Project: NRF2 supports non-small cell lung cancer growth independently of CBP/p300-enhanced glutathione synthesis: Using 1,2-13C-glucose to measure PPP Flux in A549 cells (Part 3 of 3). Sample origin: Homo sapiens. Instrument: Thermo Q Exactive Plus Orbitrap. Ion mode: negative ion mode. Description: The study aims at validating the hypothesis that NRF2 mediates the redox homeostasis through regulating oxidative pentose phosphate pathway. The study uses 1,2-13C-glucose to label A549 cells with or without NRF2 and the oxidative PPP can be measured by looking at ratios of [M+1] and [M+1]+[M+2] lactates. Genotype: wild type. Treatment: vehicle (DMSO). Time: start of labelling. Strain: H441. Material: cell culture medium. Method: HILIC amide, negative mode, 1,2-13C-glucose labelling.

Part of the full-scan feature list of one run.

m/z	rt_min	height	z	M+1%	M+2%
115.002	0.76	1.7e5	-	-	-
128.045	0.76	7.6e4	-	-	-
188.971	0.77	1.1e5	-	-	-
249.002	0.77	8.8e4	-	-	-
130.991	0.78	7.4e5	-	-	-
116.971	0.78	1.1e5	-	-	-
128.003	0.78	6.1e4	-	-	-
112.014	0.78	8.4e4	-	-	-
301.051	0.79	7.0e4	-	-	-
246.139	0.79	6.5e4	-	-	-
101.980	0.79	5.9e4	-	-	-
132.922	0.79	8.1e4	-	-	-
208.072	0.79	7.5e4	-	-	-
141.923	0.79	6.2e4	-	-	-
117.927	0.80	5.5e5	-	-	-
249.100	0.80	4.3e5	-	-	-
154.946	0.80	1.5e5	-	-	-
122.023	0.80	4.7e5	1	9	-
62.984	0.80	5.8e4	-	-	-
195.905	0.81	2.1e5	-	-	-
116.933	0.81	1.7e5	-	-	-
168.066	0.81	6.7e4	-	-	-
294.982	0.81	8.0e4	-	-	-
239.067	0.81	6.3e4	-	-	-
61.032	0.81	6.0e4	-	-	-
112.984	0.82	5.3e5	-	-	-
122.024	0.82	5.2e5	1	8	-
105.959	0.82	5.1e5	-	-	-
474.286	0.82	1.1e5	-	-	-
572.432	0.82	8.1e4	-	-	-
398.123	0.82	8.0e4	-	-	-
378.984	0.82	6.0e4	-	-	-
130.991	0.82	8.3e5	-	-	-
98.948	0.82	3.4e5	-	-	-
473.282	0.82	1.9e5	-	-	-
486.286	0.82	1.4e5	-	-	-
421.226	0.82	1.1e5	-	-	-
100.945	0.82	9.3e4	-	-	-
321.210	0.82	2.9e5	1	16	-
439.307	0.82	6.4e4	-	-	-
308.006	0.82	6.3e4	-	-	-
134.893	0.83	6.5e5	-	-	-
307.195	0.83	1.3e5	-	-	-
305.010	0.83	7.0e4	-	-	-
350.125	0.83	2.1e5	-	-	-
279.164	0.83	2.0e5	-	-	-
485.283	0.84	3.3e5	-	-	-
337.205	0.84	1.1e5	-	-	-
355.020	0.84	5.9e4	-	-	-
353.200	0.84	2.1e5	-	-	-
303.013	0.84	1.5e5	-	-	-
439.113	0.84	1.1e5	-	-	-
381.231	0.84	8.6e4	-	-	-
397.226	0.84	8.6e4	-	-	-
504.045	0.84	6.8e4	-	-	-
337.029	0.84	6.3e4	-	-	-
347.151	0.84	5.7e4	-	-	-
339.200	0.85	1.2e6	1	20	6
167.836	0.85	2.3e5	-	-	-
61.971	0.85	9.7e4	-	-	-
387.026	0.85	6.6e4	-	-	-
653.301	0.85	6.4e4	-	-	-
185.081	0.85	6.0e4	-	-	-
309.174	0.85	3.0e5	-	-	-
136.890	0.85	2.8e5	-	-	-
276.033	0.85	7.2e4	-	-	-
393.172	0.85	7.1e4	-	-	-
294.063	0.85	7.0e4	-	-	-
396.146	0.85	6.4e4	-	-	-
134.893	0.85	9.9e5	-	-	-
169.833	0.85	2.3e5	-	-	-
124.990	0.85	1.4e5	-	-	-
601.533	0.85	1.1e5	-	-	-
323.013	0.85	7.7e4	-	-	-
237.116	0.85	5.9e4	-	-	-
96.959	0.86	1.0e5	-	-	-
194.855	0.86	5.9e4	-	-	-
279.127	0.86	1.4e5	-	-	-
226.994	0.86	7.6e4	-	-	-
194.988	0.86	7.5e4	-	-	-
365.139	0.86	7.0e4	-	-	-
180.037	0.86	5.8e4	-	-	-
319.231	0.87	1.7e5	-	-	-
171.831	0.87	1.2e5	-	-	-
95.980	0.87	9.7e4	-	-	-
313.175	0.87	9.6e4	-	-	-
259.001	0.87	9.2e4	-	-	-
341.160	0.87	8.6e4	-	-	-
170.832	0.87	6.0e4	-	-	-
281.143	0.87	1.0e5	-	-	-
291.007	0.87	8.8e4	-	-	-
158.975	0.88	2.8e5	-	-	-
100.932	0.88	2.8e5	-	-	-
213.982	0.88	1.9e5	-	-	-
305.215	0.88	1.7e5	-	-	-
155.873	0.88	1.1e5	-	-	-
307.158	0.88	5.7e4	-	-	-
321.174	0.88	2.5e5	1	22	-
134.864	0.88	1.2e5	-	-	-
301.071	0.88	1.1e5	-	-	-
241.181	0.88	9.9e4	-	-	-
305.023	0.88	9.7e4	-	-	-
255.196	0.88	8.4e4	-	-	-
117.054	0.88	7.2e4	-	-	-
183.004	0.88	5.8e4	-	-	-
250.144	0.89	3.4e5	1	18	-
241.010	0.89	9.2e4	-	-	-
291.200	0.89	8.2e4	-	-	-
369.878	0.89	7.8e4	-	-	-
213.015	0.89	5.9e4	-	-	-
91.021	0.89	6.5e5	-	-	-
253.092	0.89	1.4e5	-	-	-
248.948	0.89	1.1e5	-	-	-
273.017	0.89	9.2e4	-	-	-
268.094	0.89	7.4e4	-	-	-
577.448	0.89	6.8e4	-	-	-
346.260	0.89	6.5e4	-	-	-
89.023	0.90	1.1e5	-	-	-
162.981	0.90	7.4e4	-	-	-
327.164	0.90	6.5e4	-	-	-
146.986	0.90	6.0e4	-	-	-
73.028	0.90	6.1e5	-	-	-
489.395	0.90	2.0e5	-	-	-
127.050	0.90	1.2e5	-	-	-
77.258	0.90	1.2e5	-	-	-
377.282	0.90	1.1e5	-	-	-
595.101	0.90	8.9e4	-	-	-
543.442	0.90	6.9e4	-	-	-
131.070	0.90	6.6e4	-	-	-
125.060	0.90	6.2e4	-	-	-
564.344	0.90	1.0e6	1	36	9
529.463	0.90	8.8e5	1	36	11
248.846	0.90	4.7e5	-	-	-
681.296	0.90	4.1e5	1	43	-
519.405	0.90	3.6e5	1	36	-
252.099	0.90	3.4e5	-	-	-
479.374	0.90	2.4e5	-	-	-
698.287	0.90	1.9e5	-	-	-
605.479	0.90	1.6e5	1	40	-
516.406	0.90	1.5e5	-	-	-
253.075	0.90	1.2e5	-	-	-
200.998	0.90	1.1e5	-	-	-
580.339	0.90	1.1e5	-	-	-
545.457	0.90	1.0e5	-	-	-
248.998	0.90	9.6e4	-	-	-
699.131	0.90	8.9e4	-	-	-
209.004	0.90	8.7e4	-	-	-
128.009	0.90	8.4e4	-	-	-
178.880	0.90	8.1e4	-	-	-
555.420	0.90	7.8e4	-	-	-
621.474	0.90	7.7e4	-	-	-
144.044	0.90	6.5e4	-	-	-
225.061	0.91	7.1e5	-	-	-
149.008	0.91	4.8e5	-	-	-
533.421	0.91	2.5e5	1	32	-
192.883	0.91	2.3e5	-	-	-
360.193	0.91	1.4e5	-	-	-
280.945	0.91	1.4e5	-	-	-
431.139	0.91	1.2e5	-	-	-
655.123	0.91	7.3e4	-	-	-
166.039	0.91	5.3e5	-	-	-
655.069	0.91	4.9e5	1	56	38
146.907	0.91	3.1e5	-	-	-
190.883	0.91	2.9e5	-	-	-
678.297	0.91	2.5e5	-	-	-
257.939	0.91	2.1e5	-	-	-
346.177	0.91	1.3e5	-	-	-
671.268	0.91	8.6e4	-	-	-
395.389	0.91	8.1e4	-	-	-
593.122	0.91	7.9e4	-	-	-
259.936	0.91	7.4e4	-	-	-
221.154	0.91	6.8e4	-	-	-
376.286	0.92	2.9e5	-	-	-
367.358	0.92	2.4e5	-	-	-
471.943	0.92	2.3e5	-	-	-
715.034	0.92	2.2e5	-	-	-
349.251	0.92	2.0e5	-	-	-
213.963	0.92	1.8e5	-	-	-
325.311	0.92	1.5e5	-	-	-
445.085	0.92	1.1e5	-	-	-
789.054	0.92	1.1e5	-	-	-
467.214	0.92	1.0e5	-	-	-
417.337	0.92	9.9e4	-	-	-
361.311	0.92	8.5e4	-	-	-
166.014	0.92	8.1e4	-	-	-
415.853	0.92	7.6e4	-	-	-
521.083	0.92	7.6e5	1	41	29
359.295	0.92	5.3e5	1	23	-
527.235	0.92	3.8e5	1	45	-
523.062	0.92	3.1e5	1	53	-
553.036	0.92	2.7e5	1	48	39
132.867	0.92	2.0e5	-	-	-
716.035	0.92	1.7e5	1	60	-
595.542	0.92	1.6e5	-	-	-
363.184	0.92	1.6e5	-	-	-
352.858	0.92	1.5e5	-	-	-
423.312	0.92	1.2e5	-	-	-
381.374	0.92	1.2e5	-	-	-
425.306	0.92	1.1e5	-	-	-
353.343	0.92	1.0e5	-	-	-
